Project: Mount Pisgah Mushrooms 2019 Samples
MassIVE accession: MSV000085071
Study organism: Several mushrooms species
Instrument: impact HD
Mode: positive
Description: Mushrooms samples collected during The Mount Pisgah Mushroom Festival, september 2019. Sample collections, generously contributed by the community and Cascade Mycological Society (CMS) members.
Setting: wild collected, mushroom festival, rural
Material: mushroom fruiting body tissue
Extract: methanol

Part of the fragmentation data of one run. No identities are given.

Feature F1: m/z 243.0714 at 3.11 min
strong (>30%): 172.0653 198.0466 216.0585 243.0709
medium (5-30%): 91.0241 118.0383 119.0586 130.0408 145.0524 156.0563 170.0488 173.0685 199.0501 200.0610

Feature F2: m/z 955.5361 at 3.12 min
strong (>30%): 955.5347
medium (5-30%): 169.0747 183.1279 211.1263 324.2172 482.2751 492.3101 510.2704 595.3640 623.3588 624.3627 656.3956 791.4515 809.4648

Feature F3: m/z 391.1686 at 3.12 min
strong (>30%): 86.0661 130.0385 132.0547 159.0684 170.0385 185.0757
medium (5-30%): 120.0542 127.0063 144.0560 160.0723 188.0509 217.0776 245.0756 389.1845

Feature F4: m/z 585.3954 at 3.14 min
strong (>30%): 86.0664 270.1668 383.2559
medium (5-30%): 129.0760 157.0737 199.1615 203.1194 225.1427 227.1582 271.1685 355.2603 384.2599
weak (<5%): 228.1603 496.3397

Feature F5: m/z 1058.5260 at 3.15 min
strong (>30%): 203.0831 510.2323 528.2402 623.3171 856.4257 857.4278
medium (5-30%): 328.1543 329.1676 573.3047 624.3156 641.3258 858.4377 1040.5099 1041.5109

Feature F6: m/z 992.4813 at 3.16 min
strong (>30%): 282.1312 598.2495 599.2532 992.4778
medium (5-30%): 157.0739 185.0721 283.1321 367.2231 389.1763 395.2207 417.1703 808.3875 811.4017 905.4538

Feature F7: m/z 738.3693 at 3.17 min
strong (>30%): 136.0509 362.1252 380.1370
medium (5-30%): 229.1014 233.0748 246.1298 275.0889 293.0993 352.1396 363.1292 381.1388 475.2148 476.2163 622.0310

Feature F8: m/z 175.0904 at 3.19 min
strong (>30%): 105.0417 119.0589 141.0454 142.0530
medium (5-30%): 91.0247 103.0255 106.0450 115.0281 117.0431 119.0236 129.0449 143.0571 157.0782 175.0909

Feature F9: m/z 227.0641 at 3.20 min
strong (>30%): 167.0385 185.0507
medium (5-30%): 140.0256 168.0424 186.0534

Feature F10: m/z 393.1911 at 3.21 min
strong (>30%): 120.0544 184.0689 185.0765 198.1037 233.1484
medium (5-30%): 86.0650 95.0311 154.1108 186.0842 197.0970 234.1522 261.1450 391.1678 391.2029

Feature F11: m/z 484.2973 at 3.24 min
strong (>30%): 482.2825 484.2967
medium (5-30%): 110.0433 156.0535 436.2744 438.2891 439.2940 466.2837
weak (<5%): 86.0661 157.0586 420.2803 437.2758 440.3064 467.2864

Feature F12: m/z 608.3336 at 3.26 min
strong (>30%): 129.0773 143.0933 159.0687 171.0907 229.1369 374.1585
medium (5-30%): 120.0561 245.1102 247.0755 268.1547 357.2392 375.1644 566.3297 606.3507

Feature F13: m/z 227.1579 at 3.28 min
strong (>30%): 86.0656 154.1353
medium (5-30%): 79.0230 91.0243 98.0662 105.0421 114.0652 117.0443 119.0594 127.0062 145.0447 167.0399 182.1335 185.0504

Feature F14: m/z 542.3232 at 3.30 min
strong (>30%): 127.0064 185.0776 498.3318 499.3348
medium (5-30%): 145.0189 186.0837 230.0781 421.2450 480.3202 500.3324
weak (<5%): 403.2353

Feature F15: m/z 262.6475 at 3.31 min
strong (>30%): 127.0065 186.0852 198.1036
medium (5-30%): 81.0398 95.0312 107.0582 109.0734 121.0127 124.9906 139.0253 145.0516 185.0799 230.0791 249.1262

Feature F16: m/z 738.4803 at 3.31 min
strong (>30%): 183.1283 211.1259 215.1208 310.2006 312.1811 425.2704 524.3421
medium (5-30%): 187.1251 212.1288 311.2015 314.1939 506.3275 525.3440 735.4395

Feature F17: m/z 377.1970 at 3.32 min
strong (>30%): 185.0775
medium (5-30%): 125.9983 127.0064 170.0388 171.0406 186.0829 213.9885 333.2028 343.0420
weak (<5%): 187.0869 285.0998

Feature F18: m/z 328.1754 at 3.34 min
strong (>30%): 86.0657 113.0069 132.0767 169.0752
medium (5-30%): 85.0576 125.0811 140.1191 142.0620 151.0636 154.0992 171.0914 184.1480 199.0884 255.1542

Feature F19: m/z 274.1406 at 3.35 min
strong (>30%): 127.0063 186.0858
medium (5-30%): 99.9938 107.0569 128.0094 129.0015 185.0775 187.0876 230.0777 230.1469 274.1385
weak (<5%): 91.0251 95.0312 151.0885

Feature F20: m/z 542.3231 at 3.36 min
strong (>30%): 127.0065 185.0777 498.3315 499.3346
medium (5-30%): 145.0188 186.0841 230.0778 421.2454 437.2405 496.3150 500.3321
weak (<5%): 403.2325 422.2493 480.3195

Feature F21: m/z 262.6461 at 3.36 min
strong (>30%): 121.0127 127.0063 139.0254 186.0852 198.1037
medium (5-30%): 79.0222 95.0313 109.0729 120.0536 124.9909 145.0527 188.1239 230.0774 249.1271

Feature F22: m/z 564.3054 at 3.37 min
strong (>30%): 461.2386 477.2351
medium (5-30%): 317.1988 335.2098 336.2120 462.2413 475.2171 478.2379 479.2338 505.2329 564.3057

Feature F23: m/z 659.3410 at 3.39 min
strong (>30%): 217.1155 233.1316 245.1112 280.1152 318.1683 328.1525 346.1651 477.2667 528.2445
medium (5-30%): 70.0322 347.1678 362.1987 459.2576 478.2661

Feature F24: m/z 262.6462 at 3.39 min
strong (>30%): 127.0069 186.0850
medium (5-30%): 93.0423 95.0315 95.0570 99.9907 109.0738 128.0088 131.0624 139.0250 185.0772 198.1034 230.0779 261.1132

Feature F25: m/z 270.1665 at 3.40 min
strong (>30%): 111.0642 127.0066 186.0855
medium (5-30%): 72.0486 84.0506 86.0659 98.0676 99.9927 109.0727 125.0810 125.9989 128.0092 185.0772 230.0787

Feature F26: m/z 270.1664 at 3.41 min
strong (>30%): 127.0064 186.0849
medium (5-30%): 72.0479 84.0505 86.0660 109.0476 111.0641 125.0807 132.0765 151.0883 171.0008 185.0778 230.0784 243.1530

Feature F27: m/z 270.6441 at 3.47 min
strong (>30%): 127.0064 171.0005 185.0773 186.0852 230.0779
medium (5-30%): 107.0574 124.9900 125.9995 151.0094 151.0886 152.9879 165.0251 165.1071 177.1062

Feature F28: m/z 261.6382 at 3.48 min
strong (>30%): 127.0065 185.0766 186.0848 203.0989 230.0783
medium (5-30%): 95.0213 105.0425 125.9982 139.0266 170.0503 170.9989 173.0469 219.0593 223.1152

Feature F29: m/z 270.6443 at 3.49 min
strong (>30%): 127.0061 186.0851
medium (5-30%): 95.0205 125.9976 128.0110 143.0038 151.0871 152.9896 163.0888 165.0256 171.0005 185.0770 223.1152 230.0780

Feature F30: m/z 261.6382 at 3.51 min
strong (>30%): 127.0068 170.1065 185.0771 186.0851
medium (5-30%): 91.0241 93.0394 95.0571 105.0422 109.0735 111.0277 121.0743 125.9988 170.0544 230.0770

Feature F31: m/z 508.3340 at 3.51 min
strong (>30%): 405.2668 464.3441
medium (5-30%): 95.0307 110.0434 113.0445 120.0532 156.0532 265.1359 279.1806 336.1919 352.1840 406.2713 407.2730 465.3466

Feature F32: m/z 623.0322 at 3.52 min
strong (>30%): 477.9843 540.0037 623.0310
medium (5-30%): 289.9301 331.9427 351.9514 393.9627 413.9720 415.9641 455.9810 457.9789 475.9889 541.0052 558.0146

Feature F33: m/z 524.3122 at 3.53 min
strong (>30%): 127.0063 185.0773 186.0833 230.0792 403.2334 421.2448 422.2493 480.3212 481.3225
medium (5-30%): 95.0293 209.0938 421.2988 423.2427 480.3741

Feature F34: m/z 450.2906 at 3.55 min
strong (>30%): 110.0436 156.0538 404.2837 450.2900
medium (5-30%): 83.0549 111.0517 157.0614 405.2854
weak (<5%): 95.0310 112.0586 139.0513 175.0756 406.2964 432.2806

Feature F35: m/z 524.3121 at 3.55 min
strong (>30%): 209.0925 403.2339 421.2458 422.2489 480.3198
medium (5-30%): 127.0067 145.0198 185.0784 277.2003 404.2373 419.2290 423.2465 481.3240 482.3248

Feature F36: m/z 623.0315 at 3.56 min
strong (>30%): 540.0033 623.0318
medium (5-30%): 331.9440 351.9490 393.9628 413.9693 415.9645 455.9811 475.9881 477.9847 541.0070 558.0165
weak (<5%): 289.9290 457.9772

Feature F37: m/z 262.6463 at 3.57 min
strong (>30%): 127.0067 171.0008 186.0848 230.0778
medium (5-30%): 95.0566 105.0414 124.9902 125.9988 152.9881 170.1068 185.0771 209.0921 221.0937 249.1257

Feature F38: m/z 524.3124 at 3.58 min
strong (>30%): 403.2335 421.2450 480.3212
medium (5-30%): 127.0069 145.0190 209.0921 404.2383 422.2487 423.2473 481.3238 482.3226
weak (<5%): 210.0961 465.2348

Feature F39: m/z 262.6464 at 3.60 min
strong (>30%): 127.0066 171.0006 186.0854
medium (5-30%): 93.0409 105.0416 107.0576 119.0580 124.9905 133.0758 152.9883 185.0782 221.0931 230.0781 249.1263

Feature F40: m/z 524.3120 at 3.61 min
strong (>30%): 403.2342 421.2452 480.3203
medium (5-30%): 127.0066 145.0183 209.0918 263.1057 281.1182 385.2239 404.2373 422.2484 423.2442 481.3240 482.3222

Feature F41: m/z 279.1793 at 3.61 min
strong (>30%): 127.0064 186.0855
medium (5-30%): 81.0389 91.0246 93.0400 99.9924 105.0418 107.0579 128.0097 145.0515 185.0774 230.0791
weak (<5%): 151.0886 249.1243

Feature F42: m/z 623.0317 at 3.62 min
strong (>30%): 477.9844 540.0046 623.0315
medium (5-30%): 289.9277 331.9434 351.9549 393.9621 413.9696 415.9651 455.9832 457.9802 475.9876 541.0043 558.0151

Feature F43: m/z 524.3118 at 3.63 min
strong (>30%): 421.2449 480.3206
medium (5-30%): 127.0064 185.0769 263.1065 281.1167 403.2342 404.2354 419.2838 422.2483 423.2491 478.3565 481.3229 482.3214

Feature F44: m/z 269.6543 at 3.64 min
strong (>30%): 225.0483 243.0599
medium (5-30%): 167.0379 169.0538 195.0358 222.0852 244.0632 253.0462
weak (<5%): 127.0069 185.0521 198.1045 226.0508 229.0417 268.0939

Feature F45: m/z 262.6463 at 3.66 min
strong (>30%): 127.0069 186.0858
medium (5-30%): 79.0231 91.0244 93.0412 95.0567 109.0732 111.0266 128.0082 170.1068 171.0008 185.0775 230.0782 261.1273

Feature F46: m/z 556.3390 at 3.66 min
strong (>30%): 185.0776 512.3477 513.3506
medium (5-30%): 127.0065 184.0695 186.0846 187.0760 230.0786 435.2618 451.2577 494.3367 510.3302 514.3479
weak (<5%): 249.1258

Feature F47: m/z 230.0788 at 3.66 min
strong (>30%): 127.0065
medium (5-30%): 69.0252 91.0243 99.9932 109.0715 115.0288 119.0565 123.0891 143.0031 186.0850
weak (<5%): 124.9886 128.0114 179.0608 196.9780

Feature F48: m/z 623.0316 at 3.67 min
strong (>30%): 477.9839 540.0037 623.0319
medium (5-30%): 331.9437 351.9518 393.9610 413.9663 415.9640 455.9816 475.9880 541.0046 558.0159
weak (<5%): 457.9763

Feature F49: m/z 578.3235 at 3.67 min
strong (>30%): 475.2559 491.2507
medium (5-30%): 148.9912 349.2266 350.2319 476.2610 489.2355 492.2540 493.2505 578.3201
weak (<5%): 164.9856 207.0600

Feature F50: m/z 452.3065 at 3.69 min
strong (>30%): 110.0437 156.0535 406.2993 452.3065
medium (5-30%): 407.3021
weak (<5%): 95.0307 111.0494 112.0601 157.0567 388.2846 391.2851 408.3130 434.2945 450.3659

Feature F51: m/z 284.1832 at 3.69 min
strong (>30%): 86.0662 98.0677 125.0810
medium (5-30%): 69.0119 88.0075 110.0435 132.0756 140.1194 144.0773 155.0932 158.0948 167.1318 171.9846 257.1707

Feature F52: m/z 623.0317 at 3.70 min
strong (>30%): 477.9839 540.0037 623.0317
medium (5-30%): 289.9301 331.9439 351.9512 393.9626 413.9716 415.9636 455.9824 475.9890 541.0065 558.0160
weak (<5%): 457.9777

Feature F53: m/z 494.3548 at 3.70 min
strong (>30%): 391.2871 450.3626
medium (5-30%): 95.0312 113.0438 198.0124 251.1230 392.2906 451.3660
weak (<5%): 139.0255

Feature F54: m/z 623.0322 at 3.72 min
strong (>30%): 477.9847 540.0029 623.0320
medium (5-30%): 331.9422 393.9632 413.9697 415.9635 455.9816 475.9886 541.0092 558.0156
weak (<5%): 289.9287 351.9520 457.9781

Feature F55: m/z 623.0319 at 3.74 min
strong (>30%): 477.9838 540.0031 558.0147 623.0318
medium (5-30%): 289.9289 331.9428 351.9517 393.9635 413.9684 415.9646 455.9811 457.9795 475.9891 541.0013

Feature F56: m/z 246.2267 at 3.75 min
strong (>30%): 246.2266
medium (5-30%): 88.0458 102.0632 106.0582 228.2146
weak (<5%): 70.0334 85.0703 105.0415 107.0590 131.0224 161.0834 202.1969 229.2200 244.1915

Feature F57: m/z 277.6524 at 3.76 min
strong (>30%): 127.0063 151.0880 171.0013 185.0780 186.0854
medium (5-30%): 93.0401 95.0579 107.0569 109.0745 152.9890 165.0252 187.0882 230.0773 275.1457

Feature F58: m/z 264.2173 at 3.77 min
strong (>30%): 127.0066 264.2169
medium (5-30%): 74.0283 79.0229 81.0384 91.0247 93.0414 95.0560 109.0737 128.0083 171.0016 186.0855 230.0773
weak (<5%): 107.0572

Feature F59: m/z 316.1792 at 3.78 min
strong (>30%): 316.1790
medium (5-30%): 196.9808 197.1134 198.9772 212.9783 214.1042 284.0165
weak (<5%): 120.0537 127.0066 200.0892 238.0090 240.0059 270.1708 286.0148

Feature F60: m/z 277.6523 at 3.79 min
strong (>30%): 127.0062 171.0004 186.0850
medium (5-30%): 81.0388 95.0565 107.0576 151.0882 152.9890 165.0259 185.0768 187.0906 230.0783 249.1276 275.1462

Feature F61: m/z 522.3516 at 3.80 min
strong (>30%): 419.2299 419.2835 478.3580
medium (5-30%): 95.0306 185.0764 420.2338 420.2857 421.2387 478.3040 479.3136 479.3614 480.3206 480.3659 482.3371

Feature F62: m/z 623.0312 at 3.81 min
strong (>30%): 477.9849 540.0027 623.0316
medium (5-30%): 331.9429 351.9496 353.2162 393.9615 413.9686 415.9653 455.9799 475.9889 541.0034 558.0140
weak (<5%): 290.9164

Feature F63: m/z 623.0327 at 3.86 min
strong (>30%): 540.0033 623.0313
medium (5-30%): 331.9413 351.9487 393.9617 413.9708 415.9641 455.9823 457.9760 475.9874 477.9843 541.0068 558.0168
weak (<5%): 269.9225

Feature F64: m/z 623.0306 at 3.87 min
strong (>30%): 477.9837 540.0038 623.0308
medium (5-30%): 331.9431 351.9500 393.9639 413.9701 415.9678 455.9828 457.9762 475.9893 541.0068 558.0153
weak (<5%): 353.9456

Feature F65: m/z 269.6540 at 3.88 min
strong (>30%): 127.0066 171.0005 186.0863
medium (5-30%): 119.0589 124.9908 128.0085 133.0744 151.0865 152.9899 161.1095 185.0766 197.1118 209.0929 230.0765

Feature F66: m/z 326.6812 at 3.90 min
strong (>30%): 71.0530 125.9976 155.0618 185.0776 229.0710 283.1118 292.2145 300.1473 324.2390
medium (5-30%): 86.0658 226.1124 275.0962 281.0969 301.2024

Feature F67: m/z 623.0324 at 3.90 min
strong (>30%): 540.0035 623.0323
medium (5-30%): 331.9449 351.9512 393.9616 413.9694 415.9651 455.9818 457.9795 475.9862 477.9848 541.0090 558.0135
weak (<5%): 290.9135

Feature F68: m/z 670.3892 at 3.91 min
strong (>30%): 552.3592 608.3882 609.3875 626.3939 652.3779 653.3820
medium (5-30%): 371.1955 549.3118 551.3468 553.3589 590.3739 610.3890 622.0274 627.4022

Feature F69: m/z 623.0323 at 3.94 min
strong (>30%): 477.9847 540.0037 623.0323
medium (5-30%): 289.9286 331.9434 351.9507 393.9632 413.9715 415.9662 455.9797 457.9744 475.9886 541.0087 558.0145

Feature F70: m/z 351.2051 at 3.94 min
strong (>30%): 203.0869 204.0909 251.1631 269.1760 297.1737 332.1813 351.2008
medium (5-30%): 133.0765 159.0580 185.0755 314.1708 315.1878 331.1834 349.1903

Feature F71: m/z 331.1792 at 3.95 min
strong (>30%): 203.0875
medium (5-30%): 145.0406 157.0419 159.0568 161.0733 171.0584 188.0629 204.0907 215.0883 227.1257 229.1051 267.1591 313.1674 331.1789

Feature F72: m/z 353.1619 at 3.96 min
strong (>30%): 353.1606
medium (5-30%): 109.0726 133.0754 135.0904 157.0771 173.1119 185.0770 203.1182 269.1767 270.1770 287.1919 292.2142 335.2213 351.2022

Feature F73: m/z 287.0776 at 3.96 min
strong (>30%): 147.0202 167.0115
medium (5-30%): 119.0224 168.0160 285.0595 287.0787

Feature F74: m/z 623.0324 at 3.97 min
strong (>30%): 477.9834 540.0029 623.0303
medium (5-30%): 313.1689 331.9420 351.9500 393.9616 413.9682 415.9668 455.9805 457.9762 475.9899 541.0066 558.0131

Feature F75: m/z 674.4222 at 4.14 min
strong (>30%): 185.0777
medium (5-30%): 186.0832 229.0708 230.0787 630.4295 631.4348 674.4207
weak (<5%): 187.0753

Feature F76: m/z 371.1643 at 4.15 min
strong (>30%): 371.1654
medium (5-30%): 111.0157
weak (<5%): 105.0436 121.0726 123.0564 127.0078 144.0560 159.0935 163.0916 167.0841 214.0735 274.2000 313.1659 329.2013

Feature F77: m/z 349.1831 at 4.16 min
strong (>30%): 131.0234 315.0525
medium (5-30%): 103.0257 107.0580 145.0778 149.0742 167.0845 173.1118 202.1053 243.1909 268.0378 269.0432 287.1857 314.0470

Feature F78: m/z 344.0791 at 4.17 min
strong (>30%): 196.9805 266.0429 312.0515 314.0498
medium (5-30%): 198.9776 212.9761 267.0450 268.0398 313.0547

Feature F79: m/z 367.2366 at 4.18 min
strong (>30%): 367.2353
medium (5-30%): 107.0571 121.0738 167.0841 287.1895 365.2122
weak (<5%): 105.0396 145.0743 149.1093 163.0901 229.1429 275.1876 340.2336 365.2462

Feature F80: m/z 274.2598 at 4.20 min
strong (>30%): 274.2596
medium (5-30%): 88.0455 106.0581 256.2478
weak (<5%): 70.0329 102.0628 127.0075 212.2173 230.2306 257.2502

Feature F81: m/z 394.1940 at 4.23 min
strong (>30%): 394.1937
medium (5-30%): 93.0398 95.0574 97.0689 105.0412 391.2853 392.2599
weak (<5%): 83.0541 96.0559 133.0772 139.0926 181.0707 185.0748 355.1813

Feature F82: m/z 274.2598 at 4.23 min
strong (>30%): 274.2594
medium (5-30%): 106.0582 256.2477
weak (<5%): 70.0326 81.0358 88.0458 109.0722 111.0518 131.0609 133.0748 171.0629 188.0242 230.2269 257.2530

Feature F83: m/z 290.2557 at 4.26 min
strong (>30%): 242.2314 290.2554
medium (5-30%): 88.0458 118.0581 243.2363 272.2435
weak (<5%): 246.0792 288.1293

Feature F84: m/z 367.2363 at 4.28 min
strong (>30%): 367.2366
weak (<5%): 79.0232 81.0402 93.0390 107.0551 109.0731 145.0767 159.0961 177.0746 197.1144 207.0921 294.2288 317.2068 365.2210

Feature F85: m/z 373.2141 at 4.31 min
strong (>30%): 274.2019 276.2172 294.2294
medium (5-30%): 150.1042 152.1192 161.1107 246.2061 248.2206 275.2052 277.2184 292.2147 293.2206 295.2332 336.1865

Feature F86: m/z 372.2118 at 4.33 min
strong (>30%): 274.2021 276.2175 294.2296
medium (5-30%): 97.0716 107.0574 121.0738 125.0703 150.1046 152.1210 246.2060 248.2211 277.2164 292.2139 295.2326

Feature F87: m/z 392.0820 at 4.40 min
strong (>30%): 120.0541 196.9805 360.0530 362.0519
medium (5-30%): 130.0389 184.9789 198.0355 198.9774 212.9773 216.0491 296.0340 314.0468 361.0583 363.0534

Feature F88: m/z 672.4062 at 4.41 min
strong (>30%): 185.0777 186.0838 230.0775
medium (5-30%): 127.0058 184.0666 187.0870 229.0710 231.0829 558.3812 576.3975 628.4137 629.4244 630.4217 672.4011

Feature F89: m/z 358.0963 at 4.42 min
strong (>30%): 196.9803 280.0604 326.0673
medium (5-30%): 84.0509 86.0664 188.1231 197.9841 198.9754 211.9934 212.9808 282.0558 327.0715 328.0668
weak (<5%): 281.0622

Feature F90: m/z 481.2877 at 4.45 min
strong (>30%): 481.2887
weak (<5%): 81.0375 105.0424 121.0748 132.0760 133.0764 135.0905 147.0935 149.0753 198.1179 199.0855 211.1295 339.1675 479.2698

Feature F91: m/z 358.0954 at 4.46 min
strong (>30%): 196.9807 326.0674
medium (5-30%): 86.0657 164.0507 182.0605 198.9770 212.9757 262.0478 280.0602 282.0558 327.0710 328.0653 329.0688
weak (<5%): 197.9842
